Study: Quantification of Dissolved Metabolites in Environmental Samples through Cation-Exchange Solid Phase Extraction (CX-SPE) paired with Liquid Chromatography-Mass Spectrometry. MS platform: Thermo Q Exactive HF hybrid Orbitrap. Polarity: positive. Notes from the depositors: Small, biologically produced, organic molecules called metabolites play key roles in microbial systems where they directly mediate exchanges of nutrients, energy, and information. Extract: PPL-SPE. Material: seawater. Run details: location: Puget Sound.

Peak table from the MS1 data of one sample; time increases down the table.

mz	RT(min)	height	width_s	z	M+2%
182.081	6.72	2.0e4	7	-	-
237.086	6.72	2.0e4	18	-	-
115.050	6.72	1.9e4	16	-	-
216.066	6.72	1.9e4	17	-	-
309.144	6.72	1.5e4	8	-	-
420.120	6.74	1.2e5	174	-	-
86.097	6.74	1.2e5	17	-	-
137.082	6.74	3.2e4	9	-	-
139.098	6.74	2.7e4	29	-	-
288.144	6.74	2.6e4	47	-	-
181.108	6.74	2.4e4	7	-	-
302.138	6.74	2.4e4	35	-	-
298.176	6.74	2.0e4	25	-	-
281.113	6.74	1.9e4	20	-	-
180.113	6.74	1.8e4	8	-	-
137.046	6.76	9.9e4	20	-	-
102.055	6.76	1.9e4	26	-	-
121.076	6.76	1.6e4	11	-	-
111.075	6.76	1.6e4	14	-	-
97.084	6.76	1.6e4	9	-	-
141.102	6.76	1.5e4	14	-	-
318.155	6.77	2.7e4	39	-	-
156.102	6.77	2.6e4	56	-	-
244.133	6.77	2.3e4	10	-	-
158.118	6.77	2.2e4	34	-	-
185.128	6.77	1.9e4	17	-	-
200.128	6.77	1.7e4	8	-	-
158.096	6.77	1.6e4	16	-	-
150.112	6.79	3.2e4	57	-	-
366.211	6.79	2.5e4	19	-	-
96.058	6.79	2.2e4	39	-	-
108.081	6.79	2.0e4	9	-	-
161.096	6.79	1.9e4	8	-	-
219.047	6.79	1.7e4	6	-	-
374.180	6.79	1.7e4	7	-	-
167.081	6.80	1.8e4	24	-	-
340.122	6.80	1.8e4	7	-	-
126.077	6.82	3.7e4	10	-	-
67.030	6.82	2.0e4	14	-	-
397.398	6.82	2.0e4	20	-	-
